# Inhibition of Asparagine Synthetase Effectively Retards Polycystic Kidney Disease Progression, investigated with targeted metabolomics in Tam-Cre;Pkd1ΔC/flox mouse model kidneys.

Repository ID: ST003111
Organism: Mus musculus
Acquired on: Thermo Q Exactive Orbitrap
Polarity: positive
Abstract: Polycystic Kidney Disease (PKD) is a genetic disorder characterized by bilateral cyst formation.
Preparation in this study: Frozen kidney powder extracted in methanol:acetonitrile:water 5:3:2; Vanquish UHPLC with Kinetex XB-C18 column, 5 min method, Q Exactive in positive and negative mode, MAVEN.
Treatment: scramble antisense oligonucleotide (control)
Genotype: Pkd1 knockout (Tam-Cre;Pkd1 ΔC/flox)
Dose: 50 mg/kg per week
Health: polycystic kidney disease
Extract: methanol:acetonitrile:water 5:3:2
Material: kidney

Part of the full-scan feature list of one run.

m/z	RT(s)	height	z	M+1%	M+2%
349.183	107	1.2e6	1	14	-
190.107	107	6.8e5	-	-	-
157.084	107	2.6e5	-	-	-
172.097	107	2.2e5	-	-	-
94.045	107	2.0e5	-	-	-
244.154	107	1.6e5	-	-	-
212.089	107	1.5e5	-	-	-
265.155	107	1.5e5	-	-	-
223.105	107	1.0e5	-	-	-
262.165	107	7.9e4	-	-	-
201.110	107	5.8e4	-	-	-
393.210	107	9.6e5	-	-	-
334.140	107	9.6e5	-	-	-
371.228	107	9.3e5	1	15	-
358.207	107	5.7e5	1	14	13
262.111	107	4.4e5	-	-	-
363.163	107	3.7e5	-	-	-
360.213	107	2.9e5	-	-	-
377.146	107	2.6e5	-	-	-
135.102	107	1.9e5	-	-	-
341.181	107	1.5e5	-	-	-
186.058	107	1.1e5	-	-	-
195.076	107	1.0e5	-	-	-
409.183	107	1.0e5	-	-	-
714.560	107	9.0e4	-	-	-
284.111	107	8.4e4	-	-	-
857.470	107	8.3e4	-	-	-
239.139	107	6.8e4	-	-	-
220.100	107	6.1e4	-	-	-
150.458	107	5.8e4	-	-	-
171.102	107	5.3e4	-	-	-
182.081	107	5.1e4	-	-	-
437.236	108	7.6e5	1	17	-
190.050	108	7.0e5	-	-	-
415.254	108	6.9e5	-	-	-
402.233	108	6.2e5	-	-	-
245.186	108	4.2e5	1	11	-
407.189	108	3.3e5	-	-	-
714.727	108	1.4e5	-	-	-
385.207	108	1.3e5	-	-	-
779.519	108	1.2e5	-	-	-
462.191	108	1.2e5	-	-	-
227.175	108	6.4e4	-	-	-
245.100	108	5.9e4	-	-	-
130.159	108	4.6e5	-	-	-
428.189	108	4.6e5	-	-	-
446.260	108	4.5e5	-	-	-
233.095	108	4.4e5	-	-	-
275.160	108	2.4e5	-	-	-
451.215	108	1.7e5	-	-	-
524.234	108	1.3e5	-	-	-
392.149	108	1.1e5	-	-	-
250.111	108	1.1e5	-	-	-
143.107	108	8.7e4	-	-	-
211.132	108	8.5e4	-	-	-
173.117	108	8.0e4	-	-	-
188.092	108	7.4e4	-	-	-
779.611	108	6.5e4	-	-	-
190.090	108	9.0e5	-	-	-
343.136	108	6.8e5	-	-	-
127.112	108	6.2e5	-	-	-
481.262	108	6.1e5	-	-	-
459.280	108	5.3e5	-	-	-
525.288	108	5.3e5	-	-	-
309.144	108	5.2e5	-	-	-
279.170	108	4.8e5	-	-	-
503.306	108	4.7e5	-	-	-
160.133	108	4.2e5	-	-	-
158.081	108	3.6e5	-	-	-
490.286	108	3.2e5	-	-	-
238.144	108	2.6e5	-	-	-
464.206	108	1.7e5	-	-	-
302.196	108	1.7e5	-	-	-
497.134	108	1.3e5	-	-	-
258.170	108	1.2e5	-	-	-
479.817	108	9.9e4	-	-	-
257.099	108	9.6e4	-	-	-
475.847	108	9.5e4	-	-	-
477.845	108	8.7e4	-	-	-
289.162	108	8.4e4	-	-	-
114.091	109	1.5e6	1	6	-
276.126	109	1.4e6	1	10	-
564.359	109	1.4e6	1	24	-
177.106	109	1.0e6	-	-	-
569.314	109	5.1e5	-	-	-
160.079	109	4.0e5	-	-	-
547.332	109	3.9e5	-	-	-
170.469	109	2.8e5	-	-	-
534.313	109	2.1e5	-	-	-
181.061	109	1.7e5	-	-	-
374.228	109	1.6e5	-	-	-
122.027	109	1.3e5	-	-	-
431.097	109	1.1e5	-	-	-
180.138	109	9.6e4	-	-	-
318.181	109	9.1e4	-	-	-
318.227	109	7.5e4	-	-	-
155.070	109	6.7e4	-	-	-
160.097	109	1.4e6	1	7	-
608.385	109	1.1e6	1	30	-
652.412	109	6.9e5	-	-	-
304.212	109	4.5e5	-	-	-
318.196	109	3.8e5	-	-	-
613.341	109	3.5e5	-	-	-
591.359	109	3.1e5	-	-	-
326.709	109	2.7e5	-	-	-
337.700	109	2.3e5	-	-	-
351.200	109	1.8e5	-	-	-
90.008	109	1.8e5	-	-	-
258.116	109	1.6e5	-	-	-
218.139	109	1.5e5	-	-	-
329.187	109	1.5e5	-	-	-
195.088	109	1.2e5	-	-	-
578.338	109	1.2e5	-	-	-
302.886	109	1.0e5	-	-	-
701.393	109	8.2e4	-	-	-
200.128	109	6.1e4	-	-	-
379.249	109	8.4e5	2	28	-
370.735	109	5.9e5	2	32	-
357.236	109	5.8e5	2	33	-
340.209	109	5.2e5	-	-	-
362.222	109	5.0e5	2	35	-
348.722	109	4.9e5	-	-	-
381.726	109	4.3e5	-	-	-
359.713	109	4.3e5	-	-	-
384.235	109	4.0e5	-	-	-
696.438	109	3.7e5	-	-	-
403.739	109	3.1e5	-	-	-
99.014	109	2.9e5	-	-	-
478.185	109	2.6e5	-	-	-
275.106	109	1.8e5	-	-	-
239.175	109	1.3e5	-	-	-
822.685	109	9.2e4	-	-	-
215.125	109	6.7e5	-	-	-
401.262	109	5.8e5	2	41	-
423.275	109	5.2e5	2	36	-
445.288	109	4.6e5	-	-	-
225.160	109	4.5e5	-	-	-
392.749	109	4.2e5	-	-	-
414.762	109	3.8e5	-	-	-
425.753	109	2.9e5	-	-	-
406.248	109	2.8e5	-	-	-
428.262	109	2.2e5	-	-	-
799.139	109	1.7e5	-	-	-
681.361	109	1.4e5	-	-	-
406.164	109	1.4e5	-	-	-
231.123	109	1.4e5	-	-	-
189.149	109	1.2e5	-	-	-
878.450	109	1.1e5	-	-	-
798.774	109	1.1e5	-	-	-
453.344	109	1.1e5	-	-	-
760.542	109	8.1e4	-	-	-
111.039	109	7.4e4	-	-	-
212.128	109	6.4e4	-	-	-
159.084	109	6.3e4	-	-	-
220.137	110	1.6e6	-	-	-
203.110	110	5.6e5	-	-	-
357.152	110	4.8e5	-	-	-
467.301	110	3.6e5	2	43	-
259.202	110	2.7e5	-	-	-
458.788	110	2.6e5	-	-	-
459.257	110	2.4e5	-	-	-
489.314	110	2.3e5	-	-	-
171.138	110	2.3e5	-	-	-
434.196	110	2.2e5	-	-	-
446.196	110	1.7e5	-	-	-
193.143	110	1.6e5	-	-	-
469.779	110	1.6e5	-	-	-
271.115	110	1.5e5	-	-	-
879.052	110	1.5e5	-	-	-
292.121	110	1.4e5	-	-	-
778.268	110	1.2e5	-	-	-
798.682	110	9.5e4	-	-	-
162.055	110	9.2e4	-	-	-
332.243	110	8.9e4	-	-	-
760.398	110	8.3e4	-	-	-
940.211	110	7.6e4	-	-	-
272.132	110	1.2e6	1	12	-
170.118	110	3.0e5	-	-	-
555.354	110	2.5e5	-	-	-
577.367	110	2.5e5	-	-	-
533.341	110	2.3e5	-	-	-
878.751	110	2.2e5	-	-	-
373.222	110	2.0e5	-	-	-
149.023	110	1.8e5	-	-	-
546.841	110	1.6e5	-	-	-
290.142	110	1.5e5	-	-	-
186.149	110	1.1e5	-	-	-
778.554	110	9.8e4	-	-	-
165.091	110	8.6e4	-	-	-
216.906	110	8.6e4	-	-	-
762.129	110	8.4e4	-	-	-
681.612	110	8.2e4	-	-	-
225.109	110	7.5e4	-	-	-
385.220	110	1.0e6	1	23	-
449.108	110	9.3e5	1	20	-
174.022	110	8.8e5	-	-	-
482.791	110	8.3e5	-	-	-
480.793	110	8.2e5	-	-	-
218.211	110	7.4e5	-	-	-
105.034	110	7.3e5	-	-	-
371.131	110	5.8e5	-	-	-
213.142	110	5.4e5	-	-	-
363.238	110	4.2e5	1	20	-
317.189	110	3.8e5	-	-	-
234.116	110	3.7e5	-	-	-
553.757	110	3.3e5	-	-	-
171.099	110	3.1e5	-	-	-
224.074	110	2.8e5	-	-	-
447.092	110	2.5e5	-	-	-
297.144	110	2.5e5	-	-	-
312.004	110	2.4e5	-	-	-
878.851	110	2.4e5	-	-	-
258.110	110	1.9e5	-	-	-
175.148	110	1.8e5	-	-	-
878.952	110	1.7e5	-	-	-
799.048	110	1.7e5	-	-	-
222.112	110	1.7e5	-	-	-
207.670	110	1.6e5	-	-	-
448.290	110	1.6e5	-	-	-
643.406	110	1.5e5	-	-	-
169.086	110	1.5e5	-	-	-
560.734	110	1.5e5	-	-	-
248.131	110	1.5e5	-	-	-
185.983	110	1.4e5	-	-	-
224.128	110	1.4e5	-	-	-
180.990	110	1.3e5	-	-	-
167.107	110	1.3e5	-	-	-
307.115	110	1.2e5	-	-	-
331.139	110	1.2e5	-	-	-
298.147	110	1.1e5	-	-	-
211.169	110	1.0e5	-	-	-
350.903	110	1.0e5	-	-	-
822.561	110	1.0e5	-	-	-
185.081	110	9.7e4	-	-	-
681.486	110	9.7e4	-	-	-
778.411	110	9.1e4	-	-	-
153.091	110	8.4e4	-	-	-
598.755	110	8.2e4	-	-	-
185.117	110	8.2e4	-	-	-
199.097	110	7.8e4	-	-	-
242.139	110	7.6e4	-	-	-
218.904	110	7.4e4	-	-	-
181.122	110	7.1e4	-	-	-
940.354	110	7.0e4	-	-	-
209.117	110	6.8e4	-	-	-
149.117	110	6.4e4	-	-	-
267.120	110	6.2e4	-	-	-
559.726	110	6.1e4	-	-	-
141.959	110	1.2e6	-	-	-
176.038	110	1.0e6	-	-	-
555.755	110	5.1e5	-	-	-
333.052	110	4.8e5	-	-	-
274.201	110	4.4e5	-	-	-
224.041	110	4.3e5	-	-	-
273.076	110	3.4e5	-	-	-
448.211	110	3.3e5	-	-	-
365.193	110	3.3e5	-	-	-
113.096	110	2.9e5	-	-	-
557.754	110	2.8e5	-	-	-
374.254	110	2.8e5	-	-	-
514.729	110	2.5e5	-	-	-
134.027	110	2.2e5	-	-	-
512.730	110	2.0e5	-	-	-
169.122	110	1.8e5	-	-	-
505.974	110	1.7e5	-	-	-
523.001	110	1.6e5	-	-	-
123.117	110	1.5e5	-	-	-
311.070	110	1.4e5	-	-	-
558.736	110	1.4e5	-	-	-
516.727	110	1.3e5	-	-	-
878.551	110	1.3e5	-	-	-
551.759	110	1.3e5	-	-	-
366.176	110	1.3e5	-	-	-
337.126	110	1.2e5	-	-	-
259.152	110	1.2e5	-	-	-
192.069	110	1.1e5	-	-	-
559.751	110	1.1e5	-	-	-
352.901	110	1.0e5	-	-	-
939.782	110	9.9e4	-	-	-
246.116	110	9.6e4	-	-	-
939.637	110	9.3e4	-	-	-
778.697	110	8.8e4	-	-	-
243.101	110	7.9e4	-	-	-
139.963	110	7.8e4	-	-	-
187.096	110	7.7e4	-	-	-
195.102	110	6.1e4	-	-	-
778.841	110	5.6e4	-	-	-
226.144	111	3.1e5	-	-	-
362.254	111	3.0e5	-	-	-
436.160	111	2.9e5	-	-	-
441.116	111	2.7e5	-	-	-
227.128	111	2.3e5	-	-	-
798.956	111	1.8e5	-	-	-
376.215	111	1.7e5	-	-	-
286.201	111	1.7e5	-	-	-
290.160	111	1.4e5	-	-	-
939.924	111	1.3e5	-	-	-
296.129	111	1.0e5	-	-	-
330.227	111	9.9e4	-	-	-
234.206	111	9.2e4	-	-	-
822.435	111	9.0e4	-	-	-
198.112	111	8.6e4	-	-	-
181.988	111	7.9e4	-	-	-
891.758	111	6.9e4	-	-	-
194.081	111	1.4e6	1	11	-
216.123	111	6.0e5	-	-	-
285.131	111	3.9e5	-	-	-
245.138	111	3.4e5	-	-	-
208.678	111	1.9e5	-	-	-
238.105	111	1.7e5	-	-	-
798.865	111	1.6e5	-	-	-
345.227	111	1.5e5	-	-	-
244.096	111	1.4e5	-	-	-
298.201	111	1.3e5	-	-	-
295.115	111	1.1e5	-	-	-
246.152	111	9.2e4	-	-	-
215.128	111	7.2e4	-	-	-
891.657	111	7.0e4	-	-	-
330.101	111	6.4e4	-	-	-
156.102	111	6.2e4	-	-	-
323.147	111	6.1e4	-	-	-
146.081	111	5.8e4	-	-	-
233.092	111	4.5e5	-	-	-
287.233	111	2.1e5	-	-	-
257.168	111	1.9e5	-	-	-
367.226	111	1.7e5	-	-	-
112.520	111	1.5e5	-	-	-
304.158	111	1.5e5	-	-	-
270.042	111	1.4e5	-	-	-
940.068	111	1.1e5	-	-	-
232.191	111	8.0e4	-	-	-
891.456	111	6.7e4	-	-	-
113.060	111	5.1e4	-	-	-
321.131	111	8.8e5	1	16	-
299.149	111	7.4e5	1	17	-
165.076	111	4.4e5	-	-	-
135.081	111	1.7e5	-	-	-
90.008	111	1.5e5	-	-	-
255.120	111	8.3e4	-	-	-
129.055	111	7.6e4	-	-	-
137.988	111	6.7e4	-	-	-
306.243	111	6.1e4	-	-	-
331.205	112	1.5e6	1	17	-
332.243	112	3.4e5	-	-	-
131.974	112	2.8e5	-	-	-
315.144	112	2.3e5	-	-	-
166.106	112	1.6e5	-	-	-
184.133	112	1.1e5	-	-	-
197.551	112	9.6e4	-	-	-
761.986	112	9.2e4	-	-	-
155.992	112	8.3e4	-	-	-
302.886	112	6.6e4	-	-	-
297.133	112	6.1e4	-	-	-
217.425	112	5.8e4	-	-	-
104.071	112	5.5e4	-	-	-
88.509	112	2.2e5	-	-	-
303.058	112	2.1e5	-	-	-
441.246	112	1.9e5	-	-	-
282.910	112	9.9e4	-	-	-
269.138	112	9.5e4	-	-	-
246.170	112	8.0e4	-	-	-
290.179	112	6.8e4	-	-	-
99.081	112	5.2e4	-	-	-
231.141	112	6.0e5	-	-	-
97.515	112	4.2e5	-	-	-
112.528	112	2.1e5	-	-	-
221.686	112	2.0e5	-	-	-
486.227	112	2.0e5	-	-	-
290.142	112	1.7e5	-	-	-
315.137	112	1.4e5	-	-	-
209.154	112	1.3e5	-	-	-
300.217	112	1.2e5	-	-	-
112.518	112	1.1e5	-	-	-
111.969	112	8.6e4	-	-	-
119.528	112	8.6e4	-	-	-
458.172	112	8.2e4	-	-	-
171.102	112	7.0e4	-	-	-
244.154	112	6.4e4	-	-	-
215.653	112	5.4e4	-	-	-
230.139	113	6.2e5	-	-	-
111.519	113	5.3e5	-	-	-
252.121	113	2.1e5	-	-	-
200.143	113	1.8e5	-	-	-
238.144	113	1.7e5	-	-	-
287.146	113	9.8e4	-	-	-
209.117	113	5.7e4	-	-	-
287.633	113	4.6e5	2	29	-
200.128	113	4.3e5	-	-	-
99.014	113	4.1e5	-	-	-
542.322	113	2.2e5	1	32	-
288.633	113	1.9e5	-	-	-
240.121	113	1.4e5	-	-	-
223.169	113	1.1e5	-	-	-
177.559	113	8.9e4	-	-	-
181.086	113	8.2e4	-	-	-
359.170	113	7.7e4	-	-	-
383.204	113	6.8e4	-	-	-
289.631	113	6.8e4	-	-	-
129.091	113	5.8e4	-	-	-
143.082	113	5.4e4	-	-	-
